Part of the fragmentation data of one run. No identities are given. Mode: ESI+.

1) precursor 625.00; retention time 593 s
133.086 ... 173
201.047 ... 229
279.095 ... 230
319.223 ... 176
371.162 ... 342
429.283 ... 707
453.291 ... 221
469.332 ... 535
475.304 ... 346
497.317 ... 172
529.281 ... 169
538.425 ... 1000
539.428 ... 302
566.296 ... 188

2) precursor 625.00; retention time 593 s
133.087 ... 229
201.047 ... 282
279.094 ... 293
371.163 ... 398
429.282 ... 622
434.239 ... 197
453.292 ... 235
469.332 ... 662
475.304 ... 367
516.443 ... 215
538.425 ... 1000
539.429 ... 312
549.227 ... 209
551.293 ... 202

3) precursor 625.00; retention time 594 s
133.087 ... 332
201.047 ... 412
279.093 ... 380
371.162 ... 533
429.283 ... 684
453.293 ... 333
456.251 ... 393
469.331 ... 869
475.305 ... 506
478.261 ... 386
497.319 ... 313
516.443 ... 338
538.426 ... 1000
549.228 ... 388

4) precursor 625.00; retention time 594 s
133.087 ... 568
201.048 ... 584
279.094 ... 558
327.250 ... 548
371.163 ... 830
429.283 ... 660
453.292 ... 559
456.251 ... 793
469.331 ... 1000
475.305 ... 805
478.261 ... 932
497.315 ... 530
538.426 ... 919
549.229 ... 617

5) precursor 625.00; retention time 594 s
133.086 ... 454
201.047 ... 438
279.094 ... 493
327.250 ... 701
371.163 ... 669
453.291 ... 405
456.251 ... 809
469.331 ... 529
475.305 ... 649
478.263 ... 1000
478.767 ... 401
497.317 ... 469
500.278 ... 524
503.355 ... 378

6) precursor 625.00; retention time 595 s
133.087 ... 416
201.047 ... 477
279.094 ... 417
327.250 ... 957
371.162 ... 592
399.271 ... 510
456.252 ... 708
473.308 ... 472
475.305 ... 571
478.262 ... 1000
478.767 ... 431
497.319 ... 444
500.277 ... 739
522.290 ... 417

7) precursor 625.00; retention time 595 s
133.087 ... 290
201.047 ... 309
324.327 ... 299
327.251 ... 1000
371.163 ... 407
399.272 ... 483
456.251 ... 470
473.310 ... 443
475.306 ... 426
478.263 ... 800
478.767 ... 351
500.277 ... 689
500.781 ... 333
522.291 ... 470

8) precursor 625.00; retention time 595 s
324.326 ... 552
327.251 ... 1000
371.163 ... 390
399.272 ... 421
456.252 ... 334
473.309 ... 394
475.306 ... 326
478.264 ... 714
478.765 ... 295
500.278 ... 779
500.780 ... 358
522.291 ... 569
544.304 ... 307
589.315 ... 313

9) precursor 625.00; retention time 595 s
133.088 ... 282
324.327 ... 809
327.251 ... 1000
371.164 ... 380
399.273 ... 311
409.267 ... 288
473.310 ... 301
478.264 ... 521
500.278 ... 707
500.782 ... 331
522.292 ... 616
522.793 ... 294
544.303 ... 336
589.318 ... 282

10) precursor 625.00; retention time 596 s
324.326 ... 1000
327.251 ... 719
339.157 ... 291
371.162 ... 374
399.272 ... 216
473.309 ... 226
478.265 ... 292
500.277 ... 462
500.779 ... 243
522.290 ... 582
522.792 ... 278
544.302 ... 364
566.316 ... 225
589.315 ... 278

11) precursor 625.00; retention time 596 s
133.087 ... 177
324.326 ... 1000
325.329 ... 189
327.251 ... 492
339.158 ... 399
371.163 ... 365
409.267 ... 179
500.277 ... 323
522.289 ... 481
522.793 ... 226
544.304 ... 394
544.806 ... 214
566.316 ... 231
589.316 ... 214

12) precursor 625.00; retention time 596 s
105.070 ... 184
133.087 ... 169
324.326 ... 1000
325.330 ... 205
327.250 ... 325
339.158 ... 465
371.163 ... 374
500.277 ... 206
522.287 ... 386
522.792 ... 174
544.303 ... 365
544.805 ... 169
566.316 ... 268
589.320 ... 168

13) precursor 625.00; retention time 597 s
105.070 ... 254
133.087 ... 208
279.094 ... 193
324.326 ... 1000
325.329 ... 206
327.251 ... 224
333.140 ... 199
339.158 ... 598
371.162 ... 426
409.266 ... 188
522.285 ... 319
544.303 ... 313
566.315 ... 283
588.328 ... 215

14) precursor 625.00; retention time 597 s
105.070 ... 393
133.087 ... 281
201.046 ... 250
324.326 ... 1000
333.140 ... 260
339.158 ... 771
371.162 ... 585
443.297 ... 297
522.285 ... 276
526.281 ... 283
544.303 ... 300
548.295 ... 256
566.317 ... 344
588.329 ... 264

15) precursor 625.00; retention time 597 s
105.070 ... 626
133.087 ... 388
201.047 ... 322
324.326 ... 941
333.142 ... 376
339.157 ... 1000
371.163 ... 790
371.275 ... 411
443.298 ... 454
526.281 ... 438
548.295 ... 444
566.317 ... 341
570.307 ... 356
588.328 ... 323

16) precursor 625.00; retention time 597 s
105.070 ... 751
133.087 ... 430
324.327 ... 641
333.141 ... 367
339.158 ... 1000
365.146 ... 346
371.163 ... 894
371.277 ... 700
409.266 ... 346
443.299 ... 512
526.282 ... 466
548.295 ... 539
570.309 ... 535
592.322 ... 376

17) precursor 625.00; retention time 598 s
105.070 ... 750
133.087 ... 430
201.046 ... 377
279.094 ... 330
324.326 ... 382
339.158 ... 889
371.163 ... 917
371.276 ... 1000
443.298 ... 430
526.282 ... 414
548.296 ... 556
570.308 ... 591
592.321 ... 526
614.334 ... 367

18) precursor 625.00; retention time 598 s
105.070 ... 500
133.087 ... 274
324.326 ... 273
339.158 ... 525
365.146 ... 241
371.163 ... 691
371.277 ... 1000
443.298 ... 237
548.295 ... 313
570.309 ... 372
570.810 ... 243
592.322 ... 363
592.823 ... 243
614.334 ... 315

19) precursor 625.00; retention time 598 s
105.070 ... 390
133.087 ... 257
324.326 ... 306
339.158 ... 352
365.146 ... 209
371.162 ... 589
371.276 ... 1000
372.281 ... 176
548.294 ... 188
570.308 ... 270
592.321 ... 296
592.822 ... 184
614.334 ... 267
614.836 ... 172

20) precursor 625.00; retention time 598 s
105.070 ... 348
133.087 ... 217
201.046 ... 153
324.326 ... 457
339.158 ... 263
365.146 ... 203
371.163 ... 562
371.276 ... 1000
372.280 ... 169
487.324 ... 206
548.295 ... 156
570.309 ... 196
592.321 ... 207
614.334 ... 233

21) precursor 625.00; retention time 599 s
105.070 ... 393
133.087 ... 243
324.326 ... 618
339.157 ... 224
365.146 ... 214
371.163 ... 618
371.276 ... 1000
372.280 ... 188
389.230 ... 162
487.323 ... 248
504.269 ... 145
570.307 ... 163
592.321 ... 190
614.334 ... 215

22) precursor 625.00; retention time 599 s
105.070 ... 517
133.087 ... 296
324.326 ... 896
365.146 ... 253
371.163 ... 743
371.277 ... 1000
389.230 ... 215
415.303 ... 242
487.324 ... 310
504.269 ... 258
526.282 ... 261
548.295 ... 241
570.308 ... 204
592.321 ... 199

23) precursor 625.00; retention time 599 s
105.070 ... 750
133.087 ... 308
324.326 ... 1000
365.146 ... 285
371.163 ... 845
371.276 ... 833
415.303 ... 452
482.256 ... 274
487.324 ... 309
504.269 ... 445
526.282 ... 485
526.784 ... 272
548.295 ... 408
570.308 ... 325

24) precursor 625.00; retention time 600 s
105.070 ... 1000
133.086 ... 340
324.326 ... 858
371.163 ... 853
371.276 ... 563
415.303 ... 747
504.269 ... 566
526.282 ... 738
526.784 ... 415
548.295 ... 643
548.796 ... 394
570.308 ... 547
570.810 ... 342
592.321 ... 415

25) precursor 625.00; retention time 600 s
105.070 ... 1000
324.326 ... 487
371.163 ... 688
415.303 ... 878
504.269 ... 536
526.282 ... 703
526.783 ... 420
531.351 ... 324
548.296 ... 775
548.797 ... 458
570.308 ... 646
570.810 ... 401
592.321 ... 474
614.335 ... 356

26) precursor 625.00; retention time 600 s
105.070 ... 1000
371.163 ... 569
415.303 ... 999
504.269 ... 412
526.282 ... 666
526.783 ... 368
548.295 ... 772
548.796 ... 462
570.308 ... 721
570.810 ... 464
592.321 ... 586
592.823 ... 400
614.334 ... 437
614.836 ... 291

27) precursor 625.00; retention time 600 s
105.070 ... 956
371.163 ... 475
415.303 ... 1000
504.270 ... 302
526.282 ... 555
526.784 ... 316
548.296 ... 753
548.797 ... 452
570.308 ... 790
570.810 ... 508
592.321 ... 678
592.823 ... 466
614.335 ... 575
614.837 ... 359

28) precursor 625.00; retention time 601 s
105.070 ... 949
371.163 ... 439
415.303 ... 1000
526.282 ... 422
526.784 ... 251
548.295 ... 652
548.797 ... 405
570.308 ... 805
570.810 ... 498
575.377 ... 239
592.322 ... 782
592.823 ... 496
614.334 ... 681
614.836 ... 422

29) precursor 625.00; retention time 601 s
105.070 ... 1000
133.086 ... 221
371.163 ... 489
415.303 ... 972
526.282 ... 362
548.294 ... 579
548.796 ... 349
570.308 ... 812
570.809 ... 503
575.376 ... 297
592.321 ... 882
592.823 ... 564
614.334 ... 811
614.836 ... 534

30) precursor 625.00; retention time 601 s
105.070 ... 1000
371.162 ... 557
415.303 ... 894
433.256 ... 320
459.328 ... 400
548.295 ... 487
548.796 ... 292
570.308 ... 745
570.809 ... 480
575.376 ... 343
592.321 ... 881
592.822 ... 573
614.333 ... 909
614.836 ... 617

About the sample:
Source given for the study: cover crops
Run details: method: UPLC T3 column, positive mode, Q-TOF DIA; setting: hydroponic; material: root exudate
Title: CoverCrop RootExudates LCMS/MS DIA
